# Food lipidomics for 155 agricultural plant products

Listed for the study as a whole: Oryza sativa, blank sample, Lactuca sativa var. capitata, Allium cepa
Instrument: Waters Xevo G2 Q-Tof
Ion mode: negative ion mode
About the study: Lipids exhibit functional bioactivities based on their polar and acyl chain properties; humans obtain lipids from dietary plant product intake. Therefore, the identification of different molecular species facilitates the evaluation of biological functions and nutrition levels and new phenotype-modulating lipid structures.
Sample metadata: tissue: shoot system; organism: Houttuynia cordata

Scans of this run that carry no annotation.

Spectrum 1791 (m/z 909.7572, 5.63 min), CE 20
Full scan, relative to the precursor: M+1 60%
[279.241,10]
[377.305,100]
[377.348,3]
[378.295,5]
[378.319,6]
[378.342,5]
[503.580,9]

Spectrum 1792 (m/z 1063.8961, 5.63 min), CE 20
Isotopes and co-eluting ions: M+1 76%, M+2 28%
[306.212,7]
[531.446,100]
[532.444,55]
[1047.490,12]

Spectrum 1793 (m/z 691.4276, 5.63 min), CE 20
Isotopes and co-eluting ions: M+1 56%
[101.932,20]
[102.928,15]
[153.002,21]
[158.845,20]
[160.840,78]
[197.156,21]
[277.199,21]
[277.218,31]
[280.203,15]
[358.303,22]
[358.330,100]
[413.245,22]
[415.233,32]
[423.735,21]
[435.293,34]
[538.456,15]
[656.403,18]
[674.327,24]

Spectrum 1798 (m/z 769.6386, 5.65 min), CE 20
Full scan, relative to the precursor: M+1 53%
[178.887,23]
[197.173,70]
[221.160,15]
[280.238,10]
[326.209,9]
[359.307,11]
[377.307,100]
[378.326,33]
[380.321,23]
[391.316,86]
[392.308,16]
[392.328,19]
[393.324,31]
[405.288,37]
[405.336,87]
[529.478,16]
[558.445,10]
[571.468,12]

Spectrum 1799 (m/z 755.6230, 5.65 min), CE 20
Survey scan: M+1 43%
[155.142,3]
[207.169,4]
[224.188,4]
[225.192,3]
[359.289,11]
[360.311,6]
[373.311,4]
[377.305,100]
[377.467,4]
[378.311,16]
[379.314,11]
[413.200,3]
[539.444,6]
[557.433,7]

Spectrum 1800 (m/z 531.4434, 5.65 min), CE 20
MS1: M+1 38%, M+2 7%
[125.024,2]
[445.444,2]
[446.435,1]
[447.419,6]
[447.549,2]
[448.421,3]
[487.452,41]
[487.519,2]
[488.456,17]
[489.459,3]
[531.443,100]

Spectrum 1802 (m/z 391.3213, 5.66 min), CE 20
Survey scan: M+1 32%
[108.016,4]
[155.139,7]
[167.130,4]
[167.145,13]
[169.158,9]
[185.146,7]
[191.186,4]
[195.177,46]
[209.194,35]
[211.173,5]
[221.157,11]
[221.170,15]
[222.152,5]
[223.164,22]
[235.171,9]
[237.187,15]
[295.295,8]
[391.324,100]

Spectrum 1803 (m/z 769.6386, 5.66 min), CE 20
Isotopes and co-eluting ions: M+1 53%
[199.169,12]
[221.146,28]
[223.173,33]
[227.193,79]
[227.884,27]
[279.228,11]
[377.315,100]
[378.303,20]
[391.323,90]
[392.320,31]
[393.319,32]
[405.329,29]
[405.373,23]
[433.362,12]
[541.450,12]
[553.460,11]
[674.508,11]
[708.589,11]

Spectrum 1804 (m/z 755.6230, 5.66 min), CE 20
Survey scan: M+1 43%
[171.145,4]
[195.167,3]
[196.172,10]
[349.329,3]
[359.285,4]
[359.311,11]
[360.310,3]
[361.300,8]
[373.307,4]
[373.337,8]
[377.303,100]
[378.314,11]
[405.309,6]
[406.304,10]
[711.550,4]

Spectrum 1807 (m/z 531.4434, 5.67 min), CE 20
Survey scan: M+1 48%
[122.033,3]
[423.423,1]
[445.427,6]
[446.439,2]
[447.423,3]
[448.439,1]
[487.454,34]
[488.459,15]
[489.466,3]
[523.152,3]
[531.441,100]

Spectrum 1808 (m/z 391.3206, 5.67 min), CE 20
[155.138,33]
[167.146,39]
[171.134,25]
[191.184,29]
[195.177,100]
[196.179,18]
[209.190,41]
[210.195,24]
[223.147,19]
[223.173,62]
[224.177,36]
[224.192,47]
[235.162,18]
[236.174,18]
[237.194,95]
[295.305,37]
[373.307,31]
[375.327,21]

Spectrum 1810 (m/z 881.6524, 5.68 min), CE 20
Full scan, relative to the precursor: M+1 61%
[267.063,29]
[277.205,100]
[278.222,51]
[279.236,54]
[289.144,35]
[353.342,29]
[477.399,59]
[518.203,91]

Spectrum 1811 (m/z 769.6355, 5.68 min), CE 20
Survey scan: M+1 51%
[225.183,29]
[260.176,16]
[277.204,50]
[281.249,58]
[377.287,16]
[391.320,100]
[392.320,57]
[468.434,14]
[573.476,21]
[628.591,14]
[723.578,29]

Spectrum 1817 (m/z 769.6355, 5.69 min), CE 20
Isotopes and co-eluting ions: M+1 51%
[195.136,11]
[223.173,11]
[255.235,70]
[261.185,22]
[277.206,11]
[280.212,19]
[281.251,30]
[309.271,19]
[341.828,10]
[377.315,19]
[391.318,100]
[392.316,22]
[478.321,22]
[490.329,16]
[565.104,22]
[571.512,11]
[769.637,27]

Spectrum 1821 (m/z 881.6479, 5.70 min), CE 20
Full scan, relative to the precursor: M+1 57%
[164.842,18]
[180.835,21]
[249.033,19]
[355.241,15]
[600.428,14]
[658.604,100]
[714.650,15]
[795.576,22]
[797.612,29]
[881.661,38]

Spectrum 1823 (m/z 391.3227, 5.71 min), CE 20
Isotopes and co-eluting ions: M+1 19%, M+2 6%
[135.045,7]
[153.130,5]
[155.146,9]
[169.162,10]
[171.131,7]
[191.178,8]
[195.167,29]
[195.179,13]
[209.197,39]
[221.150,8]
[221.170,6]
[222.164,14]
[223.166,9]
[235.165,24]
[237.182,16]
[238.201,6]
[255.235,5]
[391.326,100]

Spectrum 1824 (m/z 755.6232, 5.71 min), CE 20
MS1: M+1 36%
[153.002,7]
[205.174,15]
[213.146,9]
[218.047,12]
[252.164,9]
[325.399,28]
[359.298,100]
[360.308,9]
[364.113,11]
[376.327,20]
[377.306,82]
[378.322,18]
[379.316,8]
[387.252,16]
[388.340,18]
[539.454,8]
[623.485,22]
[695.453,11]

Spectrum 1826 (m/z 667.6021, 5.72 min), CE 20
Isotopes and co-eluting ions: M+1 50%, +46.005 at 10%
[281.286,1]
[385.313,2]
[386.309,1]
[511.598,1]
[539.451,1]
[541.452,1]
[652.376,1]
[667.605,100]

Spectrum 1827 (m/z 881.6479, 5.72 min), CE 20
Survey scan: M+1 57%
[191.041,100]
[277.219,22]
[367.359,24]
[381.367,29]
[533.228,24]
[619.068,19]
[621.430,22]
[797.628,34]
[841.702,24]
[879.640,42]

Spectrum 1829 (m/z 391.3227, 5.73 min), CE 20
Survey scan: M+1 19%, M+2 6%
[119.055,14]
[148.058,32]
[161.061,11]
[169.161,26]
[171.135,9]
[185.160,12]
[191.180,12]
[195.173,24]
[196.177,15]
[209.198,34]
[210.186,26]
[211.180,19]
[223.154,9]
[223.171,11]
[235.172,9]
[237.192,26]
[259.185,10]
[391.325,100]

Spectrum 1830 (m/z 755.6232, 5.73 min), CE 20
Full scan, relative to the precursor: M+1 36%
[171.018,19]
[171.133,6]
[196.182,8]
[262.218,7]
[279.234,7]
[326.714,14]
[339.313,16]
[359.293,6]
[377.302,100]
[378.313,7]
[388.326,7]
[405.304,8]
[405.358,12]
[414.217,10]
[558.753,6]
[583.473,10]
[694.595,7]

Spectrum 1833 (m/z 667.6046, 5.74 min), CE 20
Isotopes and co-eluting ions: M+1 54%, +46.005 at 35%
[255.230,1]
[281.287,1]
[385.310,3]
[386.310,1]
[540.443,3]
[667.603,100]

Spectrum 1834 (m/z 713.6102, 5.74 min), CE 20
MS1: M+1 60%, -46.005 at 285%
[197.157,13]
[224.182,3]
[359.281,4]
[359.309,8]
[377.306,100]
[378.314,46]
[379.425,8]
[391.330,4]
[420.724,3]
[557.467,6]
[559.495,7]

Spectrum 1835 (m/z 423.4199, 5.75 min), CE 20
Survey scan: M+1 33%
[406.333,1]
[423.418,100]

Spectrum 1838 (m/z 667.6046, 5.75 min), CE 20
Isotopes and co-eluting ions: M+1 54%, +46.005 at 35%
[255.227,2]
[281.288,1]
[385.310,2]
[386.334,1]
[514.335,1]
[609.308,1]
[667.602,100]

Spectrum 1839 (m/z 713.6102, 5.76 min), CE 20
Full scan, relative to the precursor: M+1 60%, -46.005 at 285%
[197.150,3]
[221.158,4]
[331.254,4]
[377.255,3]
[377.301,100]
[378.310,19]
[378.331,11]
[680.637,5]

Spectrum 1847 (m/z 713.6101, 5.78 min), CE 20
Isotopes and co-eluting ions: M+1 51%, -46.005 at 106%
[195.176,5]
[196.175,11]
[196.186,6]
[197.155,11]
[224.177,6]
[349.273,3]
[377.305,100]
[378.307,18]
[379.327,10]

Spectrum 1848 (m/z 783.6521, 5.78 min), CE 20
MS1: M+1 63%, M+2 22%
[316.997,4]
[377.305,34]
[377.344,4]
[378.310,22]
[391.323,4]
[401.357,3]
[405.338,100]
[406.342,35]
[407.348,8]
[629.500,5]

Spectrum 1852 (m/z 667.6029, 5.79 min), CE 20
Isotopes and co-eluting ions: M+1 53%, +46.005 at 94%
[152.995,1]
[243.037,3]
[255.221,5]
[255.238,1]
[258.067,1]
[277.210,4]
[391.211,1]
[414.926,1]
[423.356,1]
[470.337,1]
[471.376,2]
[486.331,1]
[487.325,1]
[514.346,3]
[514.390,1]
[515.379,1]
[545.451,1]
[667.604,100]

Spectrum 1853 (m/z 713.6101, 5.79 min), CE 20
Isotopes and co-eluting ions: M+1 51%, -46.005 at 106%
[186.945,6]
[195.172,6]
[197.167,4]
[223.179,4]
[260.177,3]
[359.292,3]
[377.306,100]
[378.304,40]
[378.328,12]
[379.327,9]
[381.738,5]
[454.846,4]
[559.470,7]
[667.600,4]

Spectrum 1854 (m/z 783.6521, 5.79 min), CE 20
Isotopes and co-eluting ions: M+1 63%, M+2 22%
[359.307,8]
[377.307,58]
[377.445,8]
[378.310,7]
[378.328,4]
[405.340,100]
[406.326,5]
[406.347,12]

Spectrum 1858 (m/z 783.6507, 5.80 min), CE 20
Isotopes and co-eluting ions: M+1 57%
[377.310,87]
[378.295,8]
[378.322,10]
[380.275,5]
[391.328,9]
[405.338,100]
[406.342,39]

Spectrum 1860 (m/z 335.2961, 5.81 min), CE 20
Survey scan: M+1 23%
[125.092,5]
[151.069,2]
[153.126,2]
[155.146,4]
[179.143,4]
[179.156,1]
[181.157,27]
[182.170,3]
[183.170,1]
[195.155,1]
[197.157,1]
[307.308,2]
[335.296,100]

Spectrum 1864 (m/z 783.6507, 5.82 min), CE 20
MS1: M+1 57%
[195.175,5]
[377.303,100]
[378.308,21]
[405.335,58]
[405.362,15]
[406.344,18]

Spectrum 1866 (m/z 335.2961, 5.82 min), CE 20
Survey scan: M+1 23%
[125.103,1]
[151.115,1]
[153.129,3]
[155.142,11]
[177.972,1]
[179.150,4]
[180.146,2]
[181.157,20]
[182.158,2]
[195.170,1]
[197.155,5]
[205.163,2]
[209.184,1]
[220.952,2]
[279.267,2]
[317.294,2]
[335.295,100]

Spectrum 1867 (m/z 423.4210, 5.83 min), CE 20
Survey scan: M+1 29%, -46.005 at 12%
[224.348,6]
[423.422,100]

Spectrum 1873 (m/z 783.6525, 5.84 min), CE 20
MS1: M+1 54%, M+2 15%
[169.166,9]
[195.170,3]
[205.198,4]
[360.309,4]
[377.305,100]
[378.313,19]
[405.340,56]
[406.331,8]
[406.356,7]
[408.334,5]

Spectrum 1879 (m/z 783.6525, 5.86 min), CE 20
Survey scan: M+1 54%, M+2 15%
[179.033,7]
[360.296,8]
[376.687,5]
[377.308,100]
[378.311,23]
[389.333,6]
[405.336,63]
[405.376,9]
[406.347,21]
[406.382,5]
[407.334,21]
[419.260,6]
[433.331,4]
[557.455,10]
[585.498,12]
[586.463,6]
[586.509,4]
[587.492,7]

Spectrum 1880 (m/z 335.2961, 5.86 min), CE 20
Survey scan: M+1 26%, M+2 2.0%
[155.133,1]
[155.145,4]
[156.160,2]
[179.144,4]
[180.150,4]
[181.161,29]
[182.167,2]
[239.737,1]
[289.285,4]
[317.279,3]
[326.376,1]
[329.664,1]
[335.295,100]

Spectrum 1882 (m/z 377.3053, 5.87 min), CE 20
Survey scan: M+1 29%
[151.172,8]
[153.126,14]
[154.131,2]
[155.143,30]
[169.158,4]
[171.139,13]
[177.163,3]
[195.145,3]
[195.176,73]
[196.177,14]
[205.160,6]
[221.158,13]
[223.170,43]
[224.176,3]
[281.275,6]
[281.293,3]
[359.298,3]
[377.305,100]

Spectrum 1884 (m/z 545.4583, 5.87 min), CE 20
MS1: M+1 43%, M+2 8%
[125.025,3]
[459.465,3]
[460.454,1]
[461.433,5]
[462.449,3]
[473.482,3]
[501.402,1]
[501.467,33]
[502.472,17]
[503.438,4]
[503.483,3]
[503.574,1]
[545.461,100]

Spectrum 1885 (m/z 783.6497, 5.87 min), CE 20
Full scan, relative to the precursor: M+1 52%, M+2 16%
[195.174,8]
[360.307,3]
[365.301,4]
[377.312,100]
[378.312,8]
[379.312,8]
[379.738,9]
[405.300,9]
[405.338,63]
[405.391,4]
[406.350,24]
[433.352,3]
[433.506,10]
[692.508,5]
[738.658,5]

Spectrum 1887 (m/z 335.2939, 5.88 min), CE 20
[155.131,5]
[156.147,2]
[163.148,2]
[167.144,3]
[179.034,3]
[179.149,2]
[181.156,14]
[182.163,3]
[195.136,2]
[195.172,2]
[244.043,3]
[289.278,2]
[308.288,10]
[318.283,2]
[333.283,2]
[335.298,100]

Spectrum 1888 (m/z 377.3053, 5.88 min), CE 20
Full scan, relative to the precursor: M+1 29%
[109.029,5]
[137.021,2]
[153.126,12]
[155.133,9]
[155.144,13]
[155.157,2]
[171.142,8]
[177.158,2]
[195.176,37]
[196.183,5]
[205.155,3]
[221.152,13]
[222.157,2]
[223.168,39]
[224.176,6]
[281.289,6]
[359.299,7]
[377.306,100]

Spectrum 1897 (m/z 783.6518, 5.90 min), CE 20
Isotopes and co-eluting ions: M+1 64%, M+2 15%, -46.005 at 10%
[191.014,13]
[197.156,100]
[347.329,9]
[359.294,28]
[367.349,10]
[377.300,59]
[378.310,45]
[388.303,20]
[405.335,54]
[406.320,10]
[411.123,10]
[433.328,9]
[541.465,10]
[624.301,10]
[723.538,16]
[740.446,10]
[741.639,18]
[755.479,20]

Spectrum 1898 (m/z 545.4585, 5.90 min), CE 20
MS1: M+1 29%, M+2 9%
[124.017,3]
[124.041,3]
[391.354,2]
[409.396,2]
[459.477,2]
[461.430,4]
[473.442,1]
[501.477,33]
[502.480,21]
[504.482,2]
[517.486,1]
[527.439,2]
[545.461,100]

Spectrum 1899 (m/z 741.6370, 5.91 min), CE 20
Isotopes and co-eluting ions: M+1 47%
[197.154,30]
[198.158,3]
[205.160,13]
[223.174,4]
[255.227,4]
[359.296,100]
[360.300,22]
[391.306,9]
[541.483,4]
[667.617,5]
[741.637,16]

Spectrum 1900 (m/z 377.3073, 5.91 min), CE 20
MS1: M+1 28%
[153.128,9]
[155.147,19]
[156.138,8]
[156.151,4]
[171.136,6]
[178.165,2]
[181.160,3]
[195.176,40]
[196.175,2]
[197.153,2]
[221.152,18]
[223.168,25]
[224.175,4]
[245.148,2]
[281.284,6]
[282.294,2]
[359.305,7]
[377.303,100]

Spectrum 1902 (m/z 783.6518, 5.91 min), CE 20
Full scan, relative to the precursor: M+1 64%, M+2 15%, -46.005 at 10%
[156.896,11]
[178.884,5]
[197.155,4]
[225.185,6]
[283.273,7]
[377.309,100]
[378.312,20]
[387.096,6]
[390.864,11]
[403.372,5]
[404.314,9]
[405.352,21]
[406.344,19]
[414.348,5]
[415.329,9]
[557.461,4]
[738.526,6]
[753.495,22]

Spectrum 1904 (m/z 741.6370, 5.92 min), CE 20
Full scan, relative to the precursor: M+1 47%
[197.157,19]
[205.161,4]
[331.287,3]
[359.298,100]
[360.304,22]
[361.298,6]
[479.309,3]
[668.620,5]
[741.637,20]

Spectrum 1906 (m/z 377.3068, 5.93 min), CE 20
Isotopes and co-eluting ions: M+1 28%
[109.032,4]
[119.065,3]
[153.125,14]
[153.135,15]
[155.137,11]
[155.149,20]
[171.137,18]
[177.168,13]
[195.175,78]
[196.182,15]
[197.158,3]
[205.172,3]
[221.154,21]
[223.172,59]
[224.169,7]
[355.071,8]
[359.298,11]
[377.311,100]

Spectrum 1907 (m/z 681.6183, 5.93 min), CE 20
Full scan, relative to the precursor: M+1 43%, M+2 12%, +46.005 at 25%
[291.337,1]
[321.237,1]
[351.363,1]
[427.403,1]
[515.109,1]
[527.436,1]
[540.444,1]
[541.467,1]
[628.586,1]
[638.530,1]
[663.545,1]
[681.620,100]

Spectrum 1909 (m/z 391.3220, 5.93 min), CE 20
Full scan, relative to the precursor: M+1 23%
[106.040,24]
[155.147,16]
[167.143,25]
[169.155,55]
[171.145,15]
[185.162,29]
[192.821,25]
[195.175,72]
[209.123,17]
[209.196,54]
[221.155,35]
[223.169,34]
[236.180,16]
[237.187,100]
[295.284,15]
[295.301,22]
[373.305,25]
[374.253,90]

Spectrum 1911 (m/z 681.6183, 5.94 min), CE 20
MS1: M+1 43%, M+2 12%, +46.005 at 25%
[375.303,1]
[385.307,3]
[386.329,1]
[399.357,1]
[401.297,1]
[439.397,2]
[447.210,1]
[525.740,1]
[527.439,1]
[553.427,1]
[553.466,1]
[555.462,1]
[681.622,100]

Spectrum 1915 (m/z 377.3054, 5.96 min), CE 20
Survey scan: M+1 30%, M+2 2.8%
[109.032,5]
[119.055,4]
[153.123,3]
[155.144,27]
[171.137,14]
[181.166,4]
[195.175,49]
[196.180,6]
[205.162,6]
[221.139,5]
[221.158,8]
[222.157,3]
[223.167,46]
[232.140,8]
[281.277,8]
[282.283,3]
[359.291,6]
[377.305,100]

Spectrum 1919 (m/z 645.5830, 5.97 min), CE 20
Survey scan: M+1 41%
[119.913,6]
[197.154,64]
[198.154,4]
[225.188,100]
[225.851,6]
[226.187,20]
[226.205,11]
[228.964,12]
[255.235,10]
[278.186,33]
[281.248,5]

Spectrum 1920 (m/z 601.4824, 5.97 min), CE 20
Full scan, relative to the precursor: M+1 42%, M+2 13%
[125.024,100]
[126.029,9]
[149.025,4]
[167.032,5]
[475.455,18]
[476.454,8]

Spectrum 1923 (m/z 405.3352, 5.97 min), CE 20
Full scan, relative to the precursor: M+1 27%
[109.028,28]
[148.053,21]
[155.143,36]
[169.163,25]
[181.159,29]
[183.173,67]
[193.155,22]
[195.173,100]
[200.176,17]
[221.157,88]
[223.170,81]
[223.191,37]
[223.208,51]
[251.196,91]
[251.217,20]
[252.201,29]
[387.318,24]
[388.335,39]

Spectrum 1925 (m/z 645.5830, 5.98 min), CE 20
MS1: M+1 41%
[197.158,100]
[198.153,5]
[225.182,23]
[225.191,51]
[226.184,11]
[587.562,4]

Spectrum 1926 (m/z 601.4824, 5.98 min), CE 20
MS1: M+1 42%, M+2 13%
[125.013,22]
[125.024,100]
[126.026,9]
[149.022,3]
[167.033,6]
[475.459,22]
[476.457,11]
[601.488,22]

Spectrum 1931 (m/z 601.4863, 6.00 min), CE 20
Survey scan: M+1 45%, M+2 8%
[107.009,3]
[125.026,100]
[126.029,6]
[149.021,4]
[167.037,5]
[475.451,17]
[476.478,3]
[477.460,4]
[601.488,27]

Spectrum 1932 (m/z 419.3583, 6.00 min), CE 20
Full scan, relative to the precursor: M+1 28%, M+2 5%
[156.133,33]
[161.069,7]
[167.144,7]
[181.159,5]
[183.174,12]
[186.161,5]
[195.167,15]
[209.187,14]
[210.186,13]
[223.208,8]
[223.222,5]
[237.186,14]
[238.191,8]
[249.195,9]
[251.202,22]
[265.215,15]
[401.329,6]
[419.355,100]

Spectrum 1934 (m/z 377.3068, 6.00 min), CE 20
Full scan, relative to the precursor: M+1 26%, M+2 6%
[135.037,2]
[153.128,7]
[155.145,22]
[171.140,12]
[177.169,4]
[181.161,4]
[195.175,51]
[196.181,10]
[205.149,4]
[221.155,12]
[223.169,37]
[223.203,2]
[224.167,5]
[224.183,2]
[281.276,3]
[359.300,7]
[372.372,7]
[377.307,100]

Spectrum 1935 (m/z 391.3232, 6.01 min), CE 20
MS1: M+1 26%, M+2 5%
[153.132,4]
[155.141,4]
[167.146,3]
[169.161,11]
[179.100,2]
[191.182,3]
[195.175,14]
[209.192,25]
[210.195,4]
[221.146,3]
[223.170,19]
[224.179,4]
[235.175,14]
[237.189,8]
[238.188,5]
[295.306,5]
[373.316,4]
[391.323,100]

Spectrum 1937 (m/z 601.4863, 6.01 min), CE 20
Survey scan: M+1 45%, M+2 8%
[105.029,7]
[125.023,100]
[126.025,5]
[185.153,3]
[221.185,5]
[375.307,3]
[475.447,18]
[601.486,30]

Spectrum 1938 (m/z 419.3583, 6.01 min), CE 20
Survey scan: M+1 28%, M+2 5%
[167.142,3]
[169.161,9]
[181.168,4]
[183.176,3]
[185.154,7]
[197.185,3]
[209.186,5]
[209.201,15]
[210.190,4]
[223.170,6]
[223.201,7]
[223.213,7]
[225.185,4]
[237.182,15]
[238.191,5]
[238.213,4]
[401.353,4]
[419.352,100]

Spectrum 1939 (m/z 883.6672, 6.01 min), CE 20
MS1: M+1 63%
[119.039,10]
[131.038,6]
[153.001,6]
[253.192,8]
[277.223,7]
[279.232,11]
[380.354,6]
[459.224,100]
[459.278,5]
[459.334,5]
[459.399,5]
[459.457,4]
[480.424,5]
[509.204,6]
[723.655,4]
[826.634,6]
[883.668,22]

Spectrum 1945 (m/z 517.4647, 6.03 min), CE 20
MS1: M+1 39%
[473.474,100]
[474.476,42]
[475.459,22]
[476.455,6]
[517.459,33]

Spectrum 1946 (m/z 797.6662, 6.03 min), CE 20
[155.139,10]
[195.175,13]
[195.233,20]
[280.233,9]
[364.341,10]
[377.297,14]
[378.310,59]
[391.219,11]
[391.324,71]
[392.333,68]
[405.331,100]
[406.325,43]
[419.355,63]
[434.373,38]
[462.387,12]
[599.470,10]
[599.511,18]
[694.370,17]

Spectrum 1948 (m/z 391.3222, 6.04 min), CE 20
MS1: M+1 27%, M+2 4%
[153.121,7]
[155.140,24]
[169.159,18]
[171.147,9]
[185.149,7]
[191.182,7]
[195.175,25]
[196.180,8]
[205.160,6]
[209.181,14]
[209.195,23]
[221.155,6]
[223.171,13]
[224.173,7]
[235.170,6]
[236.178,6]
[237.189,17]
[391.320,100]

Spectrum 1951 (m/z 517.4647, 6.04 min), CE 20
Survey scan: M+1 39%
[473.472,100]
[474.478,47]
[475.457,31]
[476.458,8]
[517.463,38]

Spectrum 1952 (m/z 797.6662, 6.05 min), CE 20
[197.151,21]
[281.234,14]
[311.279,8]
[377.308,18]
[377.332,21]
[378.290,31]
[391.329,100]
[405.334,55]
[405.362,15]
[406.342,7]
[419.352,18]
[443.303,8]
[553.487,76]
[620.390,10]
[722.851,10]
[722.914,20]

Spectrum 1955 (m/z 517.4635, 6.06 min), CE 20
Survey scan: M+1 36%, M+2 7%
[473.474,100]
[474.476,34]
[475.457,28]
[476.458,7]
[517.463,34]

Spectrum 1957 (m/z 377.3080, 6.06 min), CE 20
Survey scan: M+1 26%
[109.033,3]
[148.062,7]
[153.128,24]
[155.146,21]
[169.158,3]
[171.141,25]
[177.164,5]
[195.176,30]
[195.192,33]
[196.181,6]
[205.154,5]
[221.157,7]
[223.169,33]
[224.179,6]
[281.288,4]
[359.310,4]
[360.304,4]
[377.308,100]
